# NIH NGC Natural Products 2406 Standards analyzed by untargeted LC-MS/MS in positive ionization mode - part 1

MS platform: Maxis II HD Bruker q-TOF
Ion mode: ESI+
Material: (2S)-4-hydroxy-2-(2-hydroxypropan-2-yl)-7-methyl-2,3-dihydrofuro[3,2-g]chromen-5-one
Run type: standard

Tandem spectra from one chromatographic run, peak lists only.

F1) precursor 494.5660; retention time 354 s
strong (>30%): 494.563
medium (5-30%): 476.477 477.477
weak (<5%): 71.083 83.084 107.086 189.888 242.286 253.106 266.242 270.318 271.314 322.339 364.449 410.313 431.284 492.268

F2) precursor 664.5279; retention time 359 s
strong (>30%): 394.304 664.518
medium (5-30%): 293.204 395.307
weak (<5%): 348.324 372.318 395.245 396.298

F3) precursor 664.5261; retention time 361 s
strong (>30%): 394.304 395.307 664.518
medium (5-30%): 291.187 292.192 293.201 396.310
weak (<5%): 83.085 85.083 107.048 112.071 148.070 183.214 372.323 373.316 394.072 397.313 433.295 584.341 645.516 662.092 662.251

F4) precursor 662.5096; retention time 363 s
strong (>30%): 291.189 394.303 662.506
medium (5-30%): 395.308
weak (<5%): 182.153 292.188 319.293 372.319 373.329 395.725 396.308 405.247

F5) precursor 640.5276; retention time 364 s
strong (>30%): 372.322
medium (5-30%): 112.074 371.319 373.326
weak (<5%): 79.052 85.103 95.086 109.097 128.103 133.098 138.089 147.076 177.133 178.117 222.221 276.236 290.244 313.683 367.353 371.969 373.219 374.331

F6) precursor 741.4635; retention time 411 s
strong (>30%): 383.147 439.204 495.274 551.332 607.394 663.454 664.459
medium (5-30%): 147.114 236.238 251.047 307.112 327.079 384.152 440.216 496.273 497.277 552.298 552.342 608.412 663.398 665.462
weak (<5%): 685.435

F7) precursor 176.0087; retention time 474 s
strong (>30%): 86.003 95.010 104.014
medium (5-30%): 76.999 86.994 96.000 107.002 116.007 146.009
weak (<5%): 77.987 78.987 87.997 94.979 96.999 97.996 98.986 99.006 107.993 116.142 116.997 125.012 137.005

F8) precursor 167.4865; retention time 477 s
strong (>30%): 91.990 100.002 102.001 108.018
medium (5-30%): 70.000 87.020 90.945 92.997 99.012 100.025 100.990 101.004 103.001 103.997 109.005 110.012 111.006 119.009 131.009 133.987 138.994 152.007

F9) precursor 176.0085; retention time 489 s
strong (>30%): 86.003 95.009 104.015
medium (5-30%): 77.988 96.001 97.009 97.996 105.015 107.002 116.005 118.006 125.012
weak (<5%): 77.061 77.090 79.021 86.032 89.999 98.984 102.952 116.991 137.004 170.974

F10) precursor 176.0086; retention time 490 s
strong (>30%): 86.004 95.008 104.015
medium (5-30%): 77.991 86.123 86.995 95.999 107.022 108.992 116.004 116.996 125.013 146.006
weak (<5%): 76.998 85.918 89.008 94.959 95.080 102.943 109.986 116.063 138.976

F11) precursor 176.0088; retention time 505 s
strong (>30%): 86.004 95.008 116.005
medium (5-30%): 76.997 78.989 86.994 94.863 104.014 105.013 125.012 146.011
weak (<5%): 86.932 108.011 152.992
